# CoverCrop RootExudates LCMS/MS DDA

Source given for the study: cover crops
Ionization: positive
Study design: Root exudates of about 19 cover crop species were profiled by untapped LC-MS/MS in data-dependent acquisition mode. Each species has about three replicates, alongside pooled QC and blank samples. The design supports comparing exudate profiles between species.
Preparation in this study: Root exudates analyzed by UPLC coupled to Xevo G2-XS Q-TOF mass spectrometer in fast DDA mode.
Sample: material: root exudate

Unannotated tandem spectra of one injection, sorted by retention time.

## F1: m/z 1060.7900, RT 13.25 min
1060.7784 100
1044.7476 2
1041.9935 1
1019.5988 1
1018.5681 1
997.7156 1
977.2595 2
896.6188 1
893.1837 1
763.5156 1
641.3168 2
579.0673 1
543.1884 1
517.2303 1
429.1793 1
405.2593 2
363.1682 1
359.2818 2
271.2319 1
227.2025 16

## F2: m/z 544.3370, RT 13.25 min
536.4509 27
504.2991 20
503.3928 18
503.3416 100
497.3478 28
487.4656 41
463.9570 18
456.0514 19
393.3524 43
361.3121 19
333.1338 26
319.2745 26
279.0999 21
246.0363 19
218.9271 26
191.1221 18
191.0484 25
148.0974 23

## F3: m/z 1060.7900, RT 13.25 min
1060.7765 100
1042.4143 1
1041.7710 1
1040.4199 1
996.3802 1
871.6144 1
867.5591 1
861.5833 1
845.5399 1
686.2153 1
634.1377 1
633.3987 1
558.3281 1
555.8306 1
447.3288 1
397.2672 1
391.7559 1
360.2815 2
359.2777 2
315.2521 1
301.2106 1
251.0030 1
231.1623 1
228.2001 2
227.1992 16
225.1770 1

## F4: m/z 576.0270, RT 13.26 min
535.4641 45
530.4172 75
506.7401 45
451.1437 87
394.9868 48
355.0979 62
310.3396 62
299.2972 50
230.1137 50
210.1498 62
185.1452 50
127.1078 52
95.0845 100
59.0504 68

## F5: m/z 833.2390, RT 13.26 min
833.2360 24
816.1978 6
750.9885 6
748.5103 7
694.1089 11
597.3013 6
578.1363 7
577.1165 8
552.3342 6
534.4121 6
520.1375 9
503.1133 13
503.0957 12
431.0757 5
430.0904 16
429.0922 8
417.0230 5
357.0645 16
356.0724 80
355.0750 100
341.0134 7
334.0580 5
309.2214 6
297.0934 5
296.1193 12
296.1122 6
283.0511 10
282.0631 16
282.0454 6
281.0697 9
281.0534 27
275.2305 6
267.0107 5
223.0872 5
221.0907 16
221.0796 6

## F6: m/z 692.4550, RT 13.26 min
692.4554 100
686.8126 9
667.0630 8
657.4197 9
652.2903 16
647.3059 7
577.8865 9
560.3998 10
490.4527 9
422.7515 7
410.3699 7
387.9244 9
382.2374 10
367.7896 7
338.1948 19
312.2919 7
195.1255 10
166.0815 8
158.0921 9
157.1062 19
113.0607 7

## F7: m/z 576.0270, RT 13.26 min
559.4223 76
549.1942 64
540.4951 61
540.4373 55
536.3434 58
522.9501 91
503.3101 55
493.9342 76
385.2941 73
329.3077 61
295.1991 64
262.1851 58
250.1807 58
223.1238 70
218.1711 55
211.1713 100
175.1339 88
167.1519 64
121.1105 79
89.0683 82

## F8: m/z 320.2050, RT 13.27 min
316.7094 35
305.2235 89
304.2119 44
279.0961 100
277.1772 35
263.1603 39
248.1461 33
247.0378 46
222.1425 58
222.1206 56
221.0828 54
210.1296 44
206.9743 49
201.0476 32
197.0233 39
180.9646 42
179.0171 33
178.9656 42
164.8721 35
155.0470 54
145.1132 37
114.9876 33
111.0636 46
109.1017 33
109.0680 35
85.0334 47

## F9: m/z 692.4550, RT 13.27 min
675.6140 53
658.4722 53
657.6511 61
655.5353 100
651.3920 56
618.2321 56
593.6172 86
571.8592 58
541.4094 75
535.3300 69
494.3387 50
476.2894 50
438.2489 53
423.2582 69
389.2671 72
381.1924 69
377.2939 75
363.1736 53
353.3194 58
283.2661 50
278.0768 81
273.1503 53
262.2132 56
239.2471 50
191.1776 61
151.0815 56
73.0242 58

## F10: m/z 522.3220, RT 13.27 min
504.2070 57
492.3846 51
441.2920 66
438.3271 63
413.4064 91
365.2820 100
282.1789 51
277.0154 51
267.2691 83
263.2070 57
208.1355 71
206.1212 51
181.1361 57
159.0025 54

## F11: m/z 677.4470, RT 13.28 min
677.4540 100
642.5237 16
638.4301 17
636.9546 18
636.4503 18
632.3416 18
624.4569 22
586.2697 16
584.2206 16
564.3944 22
523.3380 22
518.7267 30
495.2227 18
352.0974 20
309.1925 19
277.1950 21
263.1201 19
261.1458 17
245.0798 16
227.1762 26
101.0573 35
87.0473 17

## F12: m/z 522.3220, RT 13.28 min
504.4338 33
504.2562 44
503.4686 55
486.3784 38
477.4787 40
447.1310 33
441.2931 36
376.2774 33
350.2503 47
309.2410 78
290.0613 35
266.1416 36
264.1433 100
233.1458 56
219.0250 36
181.0825 38
112.1120 42

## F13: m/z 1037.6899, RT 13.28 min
1020.5196 66
996.9188 75
924.0067 100
640.1025 84
349.1984 62

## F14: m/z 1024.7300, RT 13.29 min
1024.7161 100
1005.7515 3
1002.4885 2
944.0147 2
895.5858 2
895.5039 2
884.4339 2
748.5106 2
647.5736 3
608.4282 2
447.2862 2
235.1329 2
117.0970 7

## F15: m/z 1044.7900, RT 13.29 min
1044.7874 100
960.5941 4
926.9168 3
915.1317 3
900.7999 3
846.0882 3
815.0405 4
730.4433 3
713.8927 4
559.5540 4
517.0768 3
359.2823 3
227.2019 3
218.9223 4

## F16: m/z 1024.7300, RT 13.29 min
1013.7030 68
990.8812 47
962.7712 47
943.9583 55
874.5881 87
826.6479 47
782.2362 55
753.9579 89
608.8845 95
607.4188 47
487.2254 53
475.4310 100
289.0180 47
185.1291 82
155.1061 47

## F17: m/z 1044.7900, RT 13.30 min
1044.7838 100
977.6414 5
977.5056 4
850.8732 11
701.3226 8
697.4157 5
603.3223 9
580.3499 4
578.1637 4
350.1243 5
227.1993 14
215.1451 7

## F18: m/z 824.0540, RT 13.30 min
824.0571 100
803.9485 4
796.1743 2
783.4844 2
764.6001 3
756.5212 2
732.4285 2
717.8260 2
620.5390 2
592.4884 2
563.3817 3
555.2438 2
522.3412 3
449.3107 2
424.2074 2
279.1273 2
227.1328 3
178.1094 2
159.1434 3
118.0922 2
93.0668 2
81.0351 2
59.0486 2

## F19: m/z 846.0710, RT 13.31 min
846.0681 100
829.6445 2
828.4941 2
783.5471 2
773.5070 2
762.4942 2
761.0829 3
754.6281 2
689.4794 2
615.3890 3
607.1765 3
601.2261 2
557.4159 2
541.0341 2
539.3786 2
443.3033 2
442.3533 3
441.3080 2
415.3010 2
415.2794 2
379.2677 2
370.3068 2
367.2610 2
365.2624 2
365.2467 2
364.2452 2
353.1937 2
320.0866 2
291.2212 2
241.1753 3
227.2019 2
176.1444 4
175.1334 5
154.1181 2
117.0919 2
99.0794 3

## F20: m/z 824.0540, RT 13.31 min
824.0526 100
815.5453 3
792.5127 2
781.0399 2
777.0108 5
679.4482 3
571.2785 2
471.3667 2
412.2120 2
402.2502 4
401.1570 4
356.0808 2

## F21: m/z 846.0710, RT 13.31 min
846.0683 100
806.9733 2
801.6006 2
783.4643 2
739.4684 2
730.5031 2
668.5181 2
657.4951 2
645.4659 2
633.4722 2
587.4701 2
577.3224 5
568.9163 2
481.8468 2
465.3249 2
463.3156 2
438.3110 2
425.3221 2
408.2560 2
400.9771 2
393.7590 2
335.2288 2
328.2314 2
309.2368 2
291.2157 2
289.2151 2
277.7043 2
270.1894 2
262.1955 4
261.1866 2
203.1497 5
173.1234 2
115.0813 2
113.0600 2

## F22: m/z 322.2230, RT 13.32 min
306.2173 25
281.1213 25
281.0505 25
281.0322 30
264.0828 28
259.1801 25
252.1756 35
225.0837 65
222.1206 30
221.1123 25
220.2067 100
219.1426 35
209.1011 68
199.1163 27
197.0620 35
177.0924 27
155.1205 27
152.1297 28
123.0857 30
91.0579 63
78.0467 28

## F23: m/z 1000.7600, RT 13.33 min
1000.7620 100
983.7872 2
941.6144 3
878.8224 3
845.5540 2
789.3928 2
721.7124 2
682.4951 3
657.7690 4
628.3150 2
379.2777 2
265.1659 2
233.1783 2
228.1857 2
227.2019 9
227.1845 2

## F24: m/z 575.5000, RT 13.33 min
575.4957 100
533.4396 9
502.3074 16
470.1525 12
468.3237 34
407.4063 10
322.2258 9
320.0228 13
260.0976 13
229.0479 16
194.1579 11

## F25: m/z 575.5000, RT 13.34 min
564.6037 39
558.4884 100
555.3808 50
533.3878 46
484.2967 43
475.4712 46
435.1405 41
345.1728 57
297.9563 72
293.2526 57
283.1701 43
282.1922 54
255.2207 46
234.1130 52
228.2011 41
222.9870 54
210.1868 39
186.0899 50
109.0979 43
69.0788 94

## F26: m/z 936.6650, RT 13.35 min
936.6605 100
915.1341 2
900.8546 1
883.6869 1
882.4921 1
863.0729 1
856.5442 1
854.5438 1
847.0737 1
825.6135 1
817.6676 1
806.4875 2
782.5193 2
771.4994 1
672.4179 1
644.9324 1
605.4135 1
559.3306 2
539.2962 1
424.8240 1
416.2664 1
349.2622 1
252.1587 1
249.1725 1
206.1368 1
186.1224 1
174.1227 1
155.1044 1

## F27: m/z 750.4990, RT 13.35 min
750.4958 100
739.1342 5
732.6566 13
715.4874 5
713.5189 5
705.4841 5
690.4547 8
689.5131 5
668.4587 6
647.3867 7
641.4922 7
566.5783 10
538.5014 8
538.2815 6
497.7537 8
435.4008 8
298.2028 5
294.2718 5
271.1765 7
255.1532 5
216.1500 5
197.1364 6
193.1935 6

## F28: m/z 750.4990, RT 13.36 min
710.9532 63
710.2839 53
705.4729 55
673.5098 50
663.4428 58
662.6629 53
655.4635 100
632.4608 55
588.4697 50
554.3564 53
495.2393 53
486.3725 61
418.2259 53
367.1898 58
325.2549 100
321.1535 53
311.2536 68
269.2498 71
268.1255 87
233.1787 78
233.1679 47
175.1393 47
173.1400 66
125.0929 50

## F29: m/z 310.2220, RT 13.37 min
294.2304 48
294.2173 34
279.1484 34
270.2758 47
268.1211 34
252.1683 33
225.1517 33
223.1120 100
209.1166 38
198.1287 41
195.1026 31
187.1473 33
181.0430 33
128.1011 34
98.9838 31

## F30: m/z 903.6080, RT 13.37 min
903.6150 100
886.9525 9
886.5975 4
858.4218 6
854.0938 5
848.4808 4
845.9365 5
841.6517 5
841.0181 13
802.1299 4
797.5576 5
760.5712 4
744.8855 11
726.5007 4
635.6513 4
633.2585 5
561.3655 6
534.4088 5
400.3662 5
357.3413 5
331.2380 5
329.1891 5
310.1768 5
131.0687 7
100.0930 6
